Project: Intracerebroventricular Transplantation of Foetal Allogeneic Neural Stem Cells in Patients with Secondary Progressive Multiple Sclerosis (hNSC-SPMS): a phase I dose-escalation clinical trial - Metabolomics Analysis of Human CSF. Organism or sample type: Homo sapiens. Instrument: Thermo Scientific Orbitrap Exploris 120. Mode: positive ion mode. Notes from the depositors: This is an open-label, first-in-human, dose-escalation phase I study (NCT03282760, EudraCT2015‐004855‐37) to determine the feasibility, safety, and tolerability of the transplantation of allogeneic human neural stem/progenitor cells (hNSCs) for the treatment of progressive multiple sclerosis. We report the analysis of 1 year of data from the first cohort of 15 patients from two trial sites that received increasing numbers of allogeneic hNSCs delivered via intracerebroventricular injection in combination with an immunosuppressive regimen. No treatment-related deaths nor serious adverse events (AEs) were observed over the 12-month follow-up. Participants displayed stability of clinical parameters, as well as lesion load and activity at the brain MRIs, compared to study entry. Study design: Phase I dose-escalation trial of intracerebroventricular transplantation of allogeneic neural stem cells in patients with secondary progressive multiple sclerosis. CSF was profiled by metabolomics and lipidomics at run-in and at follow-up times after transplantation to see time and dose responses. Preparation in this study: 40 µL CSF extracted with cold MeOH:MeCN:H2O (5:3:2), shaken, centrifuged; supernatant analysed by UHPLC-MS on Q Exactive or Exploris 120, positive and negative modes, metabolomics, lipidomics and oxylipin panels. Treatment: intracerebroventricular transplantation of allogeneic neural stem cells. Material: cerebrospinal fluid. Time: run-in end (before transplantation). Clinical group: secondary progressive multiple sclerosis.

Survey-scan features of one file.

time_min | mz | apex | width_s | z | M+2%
2.84 | 785.1466 | 3.7e5 | 3 | 1 | 58
2.84 | 675.6765 | 2.3e5 | 2 | 1 | -
2.84 | 321.3152 | 2.2e5 | 3 | - | -
2.84 | 412.2953 | 1.0e5 | 1 | - | -
2.84 | 437.1937 | 7.0e4 | 2 | - | -
2.84 | 721.1855 | 3.4e5 | 5 | - | -
2.84 | 722.1860 | 2.7e5 | 2 | 1 | -
2.84 | 716.2297 | 2.2e5 | 2 | - | -
2.84 | 878.2855 | 1.6e5 | 1 | 1 | 63
2.84 | 727.1231 | 1.6e5 | 2 | - | -
2.84 | 350.3267 | 1.5e5 | 1 | - | -
2.84 | 311.2556 | 7.6e4 | 1 | - | -
2.84 | 874.1804 | 7.1e4 | 1 | - | -
2.84 | 729.1215 | 6.9e4 | 2 | - | -
2.84 | 769.1175 | 6.9e4 | 2 | - | -
2.85 | 394.3527 | 3.8e5 | 2 | 1 | -
2.85 | 438.3790 | 3.7e5 | 3 | 1 | -
2.85 | 717.2301 | 1.9e5 | 1 | - | -
2.85 | 147.9837 | 1.9e5 | 2 | - | -
2.85 | 876.2679 | 1.8e5 | 1 | 1 | -
2.85 | 111.0204 | 1.3e5 | 1 | - | -
2.85 | 377.3262 | 8.5e4 | 2 | - | -
2.85 | 862.2040 | 6.6e4 | 2 | - | -
2.85 | 653.1242 | 5.2e4 | 2 | - | -
2.85 | 923.1942 | 1.2e5 | 1 | - | -
2.86 | 300.0612 | 1.7e5 | 3 | - | -
2.87 | 73.0465 | 3.8e5 | 2 | - | -
2.87 | 568.1916 | 3.1e5 | 2 | - | -
2.87 | 150.0444 | 2.5e5 | 2 | - | -
2.87 | 249.0584 | 2.0e5 | 2 | - | -
2.87 | 151.0416 | 1.6e5 | 2 | - | -
2.87 | 241.0743 | 1.5e5 | 1 | - | -
2.87 | 217.1046 | 1.4e5 | 3 | - | -
2.87 | 177.0397 | 8.5e5 | 2 | - | -
2.87 | 545.1090 | 6.6e5 | 2 | - | -
2.87 | 298.0819 | 6.2e5 | 2 | - | -
2.87 | 375.0949 | 6.1e5 | 2 | - | -
2.87 | 315.0929 | 4.7e5 | 3 | - | -
2.87 | 543.1030 | 3.9e5 | 2 | - | -
2.87 | 168.0549 | 3.7e5 | 1 | - | -
2.87 | 299.0794 | 3.5e5 | 2 | - | -
2.87 | 308.0257 | 3.4e5 | 2 | - | -
2.87 | 139.9077 | 2.7e5 | 1 | - | -
2.87 | 147.0644 | 2.6e5 | 2 | - | -
2.87 | 147.0662 | 2.5e5 | 2 | - | -
2.87 | 619.0852 | 2.3e5 | 2 | - | -
2.87 | 389.1119 | 2.2e5 | 3 | - | -
2.87 | 546.1050 | 2.0e5 | 2 | - | -
2.87 | 429.0888 | 1.9e5 | 3 | - | -
2.87 | 207.0292 | 1.5e5 | 2 | - | -
2.88 | 224.0633 | 8.8e5 | 2 | - | -
2.88 | 617.0910 | 4.8e5 | 2 | - | -
2.88 | 281.0466 | 2.3e5 | 2 | - | -
2.88 | 226.0601 | 1.7e5 | 2 | - | -
2.88 | 322.0778 | 3.5e5 | 2 | - | -
2.88 | 877.1888 | 8.1e5 | 2 | 1 | 45
2.88 | 540.1247 | 3.5e5 | 2 | - | -
2.88 | 585.2053 | 3.1e5 | 3 | - | -
2.88 | 523.0969 | 2.7e5 | 2 | - | -
2.89 | 709.1488 | 8.3e5 | 2 | 1 | 44
2.89 | 102.1279 | 3.9e5 | 2 | - | -
2.89 | 871.1814 | 3.5e5 | 2 | 1 | 67
2.89 | 247.1665 | 2.8e5 | 4 | - | -
2.89 | 118.0864 | 2.7e5 | 1 | - | -
2.89 | 465.1274 | 2.6e5 | 1 | - | -
2.89 | 707.1694 | 4.1e5 | 2 | - | -
2.89 | 352.3210 | 2.6e5 | 1 | - | -
2.89 | 879.2839 | 2.3e5 | 1 | - | -
2.89 | 880.2825 | 2.0e5 | 1 | - | -
2.89 | 709.1677 | 1.9e5 | 2 | - | -
2.89 | 480.1569 | 1.9e5 | 1 | - | -
2.89 | 878.2836 | 1.7e5 | 1 | - | -
2.89 | 905.0798 | 1.3e5 | 1 | - | -
2.89 | 712.1282 | 1.2e5 | 1 | - | -
2.89 | 704.1926 | 1.1e5 | 1 | - | -
2.90 | 845.1133 | 7.0e5 | 3 | 1 | 61
2.90 | 451.3395 | 4.0e5 | 1 | - | -
2.90 | 727.1223 | 2.3e5 | 1 | 1 | -
2.90 | 702.2140 | 2.2e5 | 1 | - | -
2.90 | 352.8976 | 2.0e5 | 8 | - | -
2.90 | 906.8263 | 1.7e5 | 2 | - | -
2.90 | 676.8653 | 8.3e4 | 1 | - | -
2.90 | 810.5989 | 8.0e4 | 2 | - | -
2.90 | 492.4027 | 7.1e4 | 1 | - | -
2.90 | 112.0181 | 6.1e4 | 1 | - | -
2.90 | 667.1769 | 5.6e4 | 1 | - | -
2.90 | 400.3116 | 4.5e4 | 1 | - | -
2.90 | 702.8640 | 3.8e5 | 33 | 1 | -
2.90 | 140.0683 | 2.7e5 | 2 | - | -
2.90 | 838.8388 | 2.7e5 | 8 | - | -
2.90 | 488.8727 | 1.3e5 | 8 | - | -
2.90 | 431.9172 | 1.1e5 | 8 | - | -
2.90 | 624.8474 | 9.0e4 | 3 | - | -
2.90 | 594.1589 | 8.2e4 | 2 | - | -
2.90 | 692.8351 | 6.3e4 | 8 | - | -
2.90 | 863.1231 | 5.5e4 | 1 | - | -
2.90 | 760.8223 | 5.2e4 | 2 | - | -
2.91 | 770.4373 | 7.7e4 | 2 | 1 | -
2.91 | 234.1320 | 1.6e5 | 2 | - | -
2.91 | 80.9479 | 4.8e4 | 2 | - | -
2.92 | 683.5435 | 3.5e5 | 2 | 1 | 10
2.92 | 421.2538 | 3.0e5 | 2 | 1 | -
2.92 | 239.2370 | 1.5e5 | 2 | 1 | -
2.92 | 358.2438 | 1.5e5 | 2 | 2 | -
2.92 | 567.8921 | 6.4e4 | 8 | - | -
2.93 | 83.0605 | 2.7e5 | 1 | - | -
2.93 | 140.0683 | 2.4e5 | 2 | - | -
2.93 | 727.1228 | 2.7e5 | 1 | 1 | 38
2.93 | 651.1251 | 6.7e4 | 2 | 1 | 65
2.93 | 785.1467 | 5.6e5 | 1 | 1 | 53
2.93 | 355.0699 | 5.5e5 | 2 | - | -
2.93 | 669.1562 | 3.5e5 | 1 | 1 | 44
2.93 | 635.1299 | 2.8e5 | 2 | 1 | 33
2.93 | 447.0997 | 1.2e5 | 2 | - | -
2.93 | 721.1854 | 1.2e5 | 1 | - | -
2.93 | 357.0668 | 9.9e4 | 1 | - | -
2.93 | 322.0777 | 7.7e4 | 2 | - | -
2.93 | 780.1913 | 6.9e4 | 1 | - | -
2.93 | 373.0810 | 5.1e4 | 2 | - | -
2.93 | 357.1470 | 4.9e4 | 2 | - | -
2.93 | 723.1835 | 4.7e4 | 4 | - | -
2.93 | 717.2305 | 4.6e4 | 3 | - | -
2.94 | 355.2820 | 3.2e5 | 1 | 1 | -
2.94 | 732.2250 | 2.3e5 | 1 | 1 | 40
2.94 | 118.0864 | 1.9e5 | 15 | - | -
2.94 | 731.1312 | 1.8e5 | 1 | 1 | -
2.94 | 876.2676 | 1.2e5 | 2 | - | -
2.94 | 877.2677 | 1.2e5 | 2 | - | -
2.94 | 248.0589 | 1.2e5 | 2 | - | -
2.94 | 725.1227 | 1.0e5 | 2 | 1 | -
2.94 | 217.1044 | 7.7e4 | 1 | - | -
2.94 | 716.2296 | 5.9e4 | 3 | - | -
2.94 | 406.9527 | 5.5e4 | 2 | - | -
2.94 | 489.1067 | 5.0e4 | 7 | - | -
2.94 | 923.1939 | 4.9e4 | 2 | - | -
2.94 | 730.2092 | 4.8e4 | 1 | 1 | -
2.94 | 905.0802 | 4.6e4 | 2 | - | -
2.94 | 575.3228 | 4.5e4 | 1 | - | -
2.94 | 147.9774 | 4.5e4 | 4 | - | -
2.94 | 582.2077 | 2.9e5 | 4 | 1 | 28
2.94 | 877.1888 | 2.4e5 | 2 | 1 | 58
2.94 | 917.1530 | 2.3e5 | 3 | 1 | 79
2.94 | 480.1573 | 2.2e5 | 7 | 1 | -
2.94 | 878.2847 | 2.1e5 | 2 | 1 | 79
2.94 | 912.1976 | 1.5e5 | 5 | - | -
2.94 | 914.1962 | 1.4e5 | 3 | 1 | 19
2.94 | 145.9792 | 8.6e4 | 6 | - | -
2.94 | 308.0257 | 6.6e4 | 2 | - | -
2.95 | 121.9663 | 4.3e5 | 13 | - | -
2.95 | 102.1279 | 3.2e5 | 19 | - | -
2.95 | 123.9645 | 2.5e5 | 7 | - | -
2.95 | 703.2144 | 1.5e5 | 7 | - | -
2.95 | 777.2330 | 1.1e5 | 3 | 1 | -
2.95 | 88.1122 | 8.0e4 | 9 | - | -
2.95 | 100.1123 | 7.2e4 | 22 | - | -
2.95 | 184.9855 | 6.6e4 | 7 | - | -
2.95 | 581.1140 | 6.6e4 | 5 | - | -
2.95 | 100.0759 | 6.2e4 | 5 | - | -
2.95 | 105.0425 | 6.1e4 | 9 | - | -
2.95 | 229.1410 | 6.0e4 | 19 | - | -
2.95 | 427.2205 | 5.3e4 | 7 | - | -
2.95 | 83.0605 | 8.8e5 | 1 | - | -
2.95 | 124.0870 | 8.1e5 | 1 | - | -
2.95 | 113.0711 | 7.6e5 | 1 | - | -
2.95 | 87.0918 | 3.3e5 | 1 | - | -
2.95 | 608.8772 | 2.9e5 | 6 | - | -
2.95 | 871.1809 | 2.1e5 | 3 | - | -
2.95 | 872.1814 | 2.1e5 | 3 | - | -
2.95 | 101.0712 | 1.5e5 | 2 | - | -
2.95 | 105.9537 | 1.0e5 | 9 | - | -
2.95 | 165.1135 | 8.2e4 | 1 | - | -
2.95 | 261.1309 | 8.0e4 | 22 | - | -
2.95 | 383.2040 | 5.9e4 | 16 | - | -
2.96 | 80.0495 | 6.4e5 | 21 | 1 | -
2.96 | 873.1794 | 2.0e5 | 3 | 1 | 30
2.96 | 842.1560 | 9.9e4 | 2 | - | -
2.96 | 744.8526 | 9.6e4 | 7 | - | -
2.96 | 170.0964 | 9.0e4 | 19 | - | -
2.96 | 628.1200 | 4.9e4 | 2 | - | -
2.96 | 354.3367 | 4.2e5 | 3 | 1 | -
2.96 | 781.1882 | 2.9e5 | 3 | 1 | 50
2.96 | 840.1577 | 1.5e5 | 2 | - | -
2.96 | 776.2326 | 1.4e5 | 3 | - | -
2.96 | 913.1980 | 1.3e5 | 5 | - | -
2.97 | 374.3030 | 2.9e5 | 2 | - | -
2.97 | 103.9555 | 1.9e5 | 6 | - | -
2.97 | 412.0933 | 5.5e4 | 9 | - | -
2.97 | 294.9389 | 7.2e5 | 9 | - | -
2.97 | 619.0986 | 5.9e5 | 2 | 1 | 28
2.97 | 247.1666 | 3.4e5 | 7 | - | -
2.97 | 614.1430 | 2.6e5 | 2 | 1 | 35
2.97 | 147.9837 | 2.1e5 | 7 | - | -
2.97 | 575.1057 | 1.4e5 | 5 | 1 | -
2.97 | 130.1591 | 1.3e5 | 19 | - | -
2.97 | 589.4291 | 1.3e5 | 2 | 1 | -
2.97 | 378.3343 | 1.1e5 | 2 | - | -
2.97 | 474.9401 | 6.2e4 | 6 | - | -
2.97 | 597.1167 | 5.5e4 | 2 | 1 | -
2.97 | 356.3523 | 4.7e4 | 2 | - | -
2.97 | 124.0870 | 8.5e5 | 1 | - | -
2.97 | 83.0605 | 6.4e5 | 1 | - | -
2.97 | 487.1091 | 4.8e5 | 15 | 1 | -
2.97 | 472.9021 | 2.5e5 | 7 | 1 | -
2.97 | 687.1666 | 1.5e5 | 2 | 1 | 49
2.97 | 101.0712 | 1.3e5 | 1 | - | -
2.97 | 584.4739 | 7.5e4 | 1 | 1 | -
2.97 | 84.0445 | 5.0e4 | 3 | - | -
2.98 | 403.2327 | 4.4e5 | 22 | - | -
2.98 | 110.0202 | 4.2e5 | 5 | - | -
2.98 | 420.8851 | 1.8e5 | 9 | - | -
2.98 | 270.9777 | 1.4e5 | 7 | - | -
2.98 | 676.8648 | 9.4e4 | 6 | - | -
2.98 | 794.2068 | 1.5e5 | 4 | - | -
2.98 | 357.0494 | 5.3e4 | 2 | - | -
2.99 | 429.0888 | 3.0e5 | 2 | 1 | 27
2.99 | 545.4027 | 2.3e5 | 3 | 1 | -
2.99 | 540.4476 | 1.3e5 | 3 | 1 | -
2.99 | 135.0029 | 1.2e5 | 6 | - | -
2.99 | 799.1623 | 3.5e5 | 4 | 1 | 52
2.99 | 725.1228 | 2.4e5 | 2 | 1 | 45
2.99 | 447.0996 | 2.4e5 | 2 | 1 | 19
2.99 | 732.2246 | 2.4e5 | 2 | 1 | 39
2.99 | 411.0939 | 2.3e5 | 16 | - | -
2.99 | 669.1565 | 2.1e5 | 2 | - | -
2.99 | 731.1308 | 2.1e5 | 1 | 1 | 32
2.99 | 627.1195 | 9.9e4 | 5 | - | -
2.99 | 671.1537 | 9.4e4 | 2 | - | -
2.99 | 154.9902 | 7.9e4 | 22 | - | -
2.99 | 800.1200 | 4.7e4 | 1 | 1 | -
3.00 | 113.0711 | 5.3e5 | 1 | - | -
3.00 | 124.0871 | 4.7e5 | 1 | - | -
3.00 | 83.0605 | 3.6e5 | 1 | - | -
3.00 | 796.2049 | 1.3e5 | 4 | 1 | -
3.00 | 482.1540 | 5.1e4 | 7 | - | -
3.00 | 501.3765 | 4.5e5 | 4 | 1 | -
3.00 | 216.9227 | 3.0e5 | 9 | - | -
3.00 | 297.2901 | 1.6e5 | 2 | - | -
3.00 | 496.4211 | 1.5e5 | 3 | 1 | -
3.01 | 540.8897 | 3.0e5 | 7 | - | -
3.01 | 98.5122 | 1.6e5 | 22 | - | -
3.01 | 573.1474 | 6.2e4 | 1 | - | -
3.01 | 410.2796 | 5.6e4 | 2 | - | -
3.01 | 354.8946 | 5.0e4 | 8 | - | -
3.01 | 795.2054 | 1.4e5 | 5 | - | -
3.01 | 228.9556 | 9.2e4 | 8 | - | -
3.02 | 707.1696 | 5.3e5 | 7 | 1 | -
3.02 | 619.0985 | 3.7e5 | 2 | 1 | 36
3.02 | 797.1829 | 3.0e5 | 2 | 1 | 41
3.02 | 702.2141 | 2.4e5 | 9 | - | -
3.02 | 775.1568 | 1.5e5 | 3 | 1 | 49
3.02 | 452.3947 | 1.3e5 | 2 | 1 | -
3.02 | 158.0964 | 9.5e4 | 22 | - | -
3.02 | 792.2275 | 9.3e4 | 2 | 1 | 41
3.02 | 171.1492 | 6.7e4 | 22 | - | -
3.02 | 790.2485 | 6.1e4 | 4 | 1 | -
3.02 | 408.3685 | 2.1e5 | 2 | 1 | -
3.02 | 113.0711 | 6.1e5 | 1 | - | -
3.02 | 124.0870 | 4.2e5 | 1 | - | -
3.02 | 83.0605 | 3.4e5 | 1 | - | -
3.02 | 87.0918 | 2.2e5 | 1 | - | -
3.02 | 685.1873 | 1.2e5 | 4 | 1 | 45
3.02 | 101.0711 | 7.8e4 | 1 | - | -
3.02 | 165.1135 | 6.5e4 | 2 | - | -
3.02 | 329.1596 | 6.2e4 | 22 | - | -
3.03 | 845.1133 | 2.9e5 | 3 | 1 | 48
3.03 | 695.0967 | 1.1e5 | 3 | 1 | -
3.03 | 247.2421 | 7.6e4 | 2 | - | -
3.03 | 265.2527 | 3.3e5 | 2 | 1 | -
3.03 | 455.3346 | 1.5e5 | 2 | - | -
3.03 | 859.1642 | 7.0e4 | 5 | - | -
3.03 | 563.5514 | 6.5e4 | 1 | - | -
3.04 | 369.2976 | 6.7e5 | 4 | - | -
3.04 | 99.0555 | 5.5e5 | 2 | - | -
3.04 | 124.0870 | 4.5e5 | 1 | - | -
3.04 | 861.0739 | 1.1e5 | 2 | 1 | 43
3.05 | 657.1120 | 7.2e5 | 2 | 1 | 34
3.05 | 523.0976 | 5.0e5 | 2 | 1 | 23
3.05 | 114.0735 | 4.5e5 | 2 | - | -
3.05 | 725.0993 | 4.2e5 | 2 | 1 | 35
3.05 | 639.1016 | 1.6e5 | 2 | 1 | 26
3.05 | 579.1060 | 1.3e5 | 4 | 1 | 32
3.05 | 613.1480 | 1.3e5 | 2 | - | -
3.05 | 618.1536 | 9.9e4 | 1 | 1 | -
3.05 | 563.0746 | 8.1e4 | 1 | 1 | 52
3.05 | 848.1117 | 6.7e4 | 4 | 1 | -
3.05 | 475.0036 | 6.6e4 | 1 | - | -
3.05 | 567.0613 | 6.5e4 | 2 | - | -
3.05 | 507.0663 | 6.2e4 | 1 | - | -
3.05 | 546.1138 | 5.7e4 | 2 | 1 | -
3.05 | 793.0866 | 5.4e4 | 2 | 1 | -
3.05 | 929.0615 | 5.0e4 | 2 | 1 | 53
3.05 | 651.1042 | 4.6e4 | 1 | - | -
3.05 | 711.1283 | 4.3e5 | 1 | 1 | 39
3.05 | 840.1580 | 1.6e5 | 4 | 1 | 64
3.05 | 706.1727 | 1.4e5 | 1 | - | -
3.05 | 769.1151 | 9.7e4 | 2 | 1 | 39
3.05 | 729.1228 | 6.4e4 | 1 | 1 | -
3.06 | 764.1597 | 1.5e5 | 2 | 1 | 53
3.06 | 573.1474 | 9.7e4 | 2 | 1 | 23
3.06 | 589.4292 | 5.1e4 | 2 | - | -
3.06 | 568.1917 | 4.9e4 | 2 | - | -
3.06 | 374.3030 | 8.8e4 | 2 | 1 | -
3.06 | 672.2213 | 8.0e4 | 1 | 1 | -
3.06 | 671.1281 | 4.9e4 | 2 | - | -
3.07 | 218.9197 | 8.4e4 | 12 | - | -
3.07 | 665.1196 | 7.1e4 | 1 | - | -
3.07 | 216.9227 | 2.6e5 | 14 | - | -
3.07 | 835.1239 | 1.5e5 | 2 | 1 | 47
3.07 | 796.2049 | 1.3e5 | 4 | 1 | -
3.07 | 545.4027 | 8.0e4 | 2 | - | -
3.07 | 141.1023 | 6.3e4 | 12 | - | -
3.07 | 905.0803 | 6.1e4 | 2 | 1 | 57
3.07 | 723.3609 | 6.1e4 | 4 | 1 | -
3.07 | 474.9401 | 5.1e4 | 11 | - | -
3.08 | 745.1544 | 3.0e5 | 3 | 1 | 48
3.08 | 727.1436 | 8.4e4 | 3 | 1 | 49
3.08 | 794.2070 | 2.3e5 | 3 | - | -
3.08 | 364.3422 | 8.7e4 | 3 | - | -
3.08 | 690.1415 | 6.4e4 | 2 | 1 | 45
3.09 | 619.0985 | 5.7e5 | 2 | 1 | 32
3.09 | 799.1625 | 4.8e5 | 3 | 1 | 57
3.09 | 614.1431 | 2.6e5 | 2 | 1 | 29
3.09 | 695.0967 | 2.0e5 | 2 | 1 | 34
3.09 | 370.3009 | 1.2e5 | 5 | - | -
3.09 | 501.3765 | 1.2e5 | 2 | 1 | -
3.09 | 762.1809 | 8.1e4 | 4 | 1 | 46
3.09 | 783.1675 | 4.2e5 | 3 | 1 | 49
3.09 | 795.2069 | 2.0e5 | 3 | - | -
3.09 | 802.1604 | 1.2e5 | 3 | 1 | -
3.10 | 369.1220 | 8.6e4 | 2 | - | -
3.10 | 743.1749 | 6.5e4 | 3 | 1 | 44
3.10 | 387.1326 | 2.7e5 | 1 | 1 | 16
3.10 | 457.3502 | 1.9e5 | 1 | 1 | -
3.10 | 778.2119 | 1.3e5 | 3 | - | -
3.10 | 779.2122 | 1.0e5 | 3 | 1 | 24
3.10 | 325.2713 | 6.7e4 | 5 | - | -
3.10 | 705.4768 | 6.7e4 | 2 | - | -
3.11 | 308.2948 | 2.8e5 | 1 | 1 | -
3.11 | 840.1579 | 3.2e5 | 2 | 1 | 75
3.11 | 503.1220 | 2.2e5 | 1 | 1 | -
3.11 | 515.1023 | 1.5e5 | 2 | 1 | 35
3.11 | 237.0800 | 1.3e5 | 1 | - | -
3.11 | 597.1170 | 1.1e5 | 2 | 1 | -
3.11 | 498.1662 | 1.1e5 | 2 | - | -
3.11 | 567.1159 | 8.5e4 | 2 | - | -
3.11 | 522.2045 | 8.3e4 | 2 | - | -
3.11 | 906.8265 | 6.0e4 | 5 | - | -
3.11 | 449.1140 | 4.7e4 | 1 | - | -
3.11 | 845.1134 | 5.7e5 | 2 | 1 | 61
3.11 | 395.3633 | 4.1e5 | 2 | 1 | -
3.11 | 209.1536 | 3.4e5 | 2 | 1 | -
3.11 | 244.1907 | 2.7e5 | 2 | 1 | -
3.11 | 208.1696 | 2.6e5 | 2 | 1 | -
3.11 | 413.3239 | 2.5e5 | 2 | - | -
3.11 | 444.3061 | 1.8e5 | 2 | 1 | -
3.11 | 198.1853 | 1.7e5 | 2 | 1 | -
3.11 | 250.1777 | 1.6e5 | 2 | 1 | -
3.11 | 191.1430 | 1.4e5 | 2 | - | -
3.11 | 173.1324 | 1.3e5 | 2 | - | -
3.11 | 661.4505 | 1.1e5 | 2 | 1 | -
3.11 | 580.2812 | 9.4e4 | 1 | 1 | -
3.11 | 656.4952 | 9.0e4 | 1 | - | -
3.11 | 427.4259 | 6.3e4 | 2 | - | -
3.11 | 319.2997 | 6.0e4 | 2 | - | -
3.11 | 868.1896 | 5.5e4 | 1 | 1 | -
3.11 | 362.3030 | 5.3e4 | 1 | - | -
3.12 | 212.2009 | 3.2e5 | 2 | 1 | -
3.12 | 399.3946 | 2.6e5 | 2 | 1 | -
3.12 | 729.6487 | 1.7e5 | 1 | 1 | -
3.12 | 89.5068 | 1.4e5 | 12 | - | -
3.12 | 476.2962 | 1.1e5 | 2 | - | -
3.12 | 209.1774 | 9.4e4 | 2 | - | -
3.12 | 221.1750 | 8.1e4 | 1 | - | -
3.12 | 392.2926 | 7.6e4 | 2 | - | -
3.12 | 163.1481 | 7.4e4 | 1 | - | -
3.12 | 266.1727 | 7.3e4 | 2 | - | -
3.12 | 761.6382 | 6.9e4 | 1 | - | -
3.12 | 431.3845 | 6.3e4 | 2 | - | -
3.12 | 648.2688 | 5.8e4 | 2 | - | -
3.12 | 113.0711 | 6.3e5 | 1 | - | -
3.12 | 83.0605 | 4.8e5 | 1 | - | -
3.12 | 124.0870 | 4.1e5 | 1 | - | -
3.12 | 447.0996 | 3.8e5 | 2 | 1 | 18
3.12 | 429.0887 | 2.3e5 | 2 | 1 | 24
3.12 | 87.0918 | 1.9e5 | 1 | - | -
3.12 | 101.0711 | 1.2e5 | 2 | - | -
3.12 | 469.0814 | 1.0e5 | 2 | 1 | -
3.12 | 88.0758 | 6.8e4 | 22 | - | -
3.12 | 537.0692 | 6.2e4 | 2 | - | -
3.13 | 103.9556 | 1.6e5 | 15 | - | -
3.13 | 69.0446 | 1.3e5 | 3 | - | -
3.13 | 523.3219 | 5.3e4 | 2 | - | -
3.13 | 617.4239 | 2.6e5 | 2 | 1 | -
3.13 | 612.4685 | 1.2e5 | 2 | 1 | -
3.13 | 404.3501 | 6.9e4 | 2 | - | -
3.14 | 369.2976 | 2.3e5 | 2 | 1 | -
3.14 | 859.1642 | 2.1e5 | 2 | 1 | 60
3.14 | 854.2087 | 5.6e4 | 2 | - | -
3.15 | 709.1487 | 3.2e5 | 2 | 1 | 40
3.15 | 857.1853 | 7.1e4 | 3 | 1 | 41
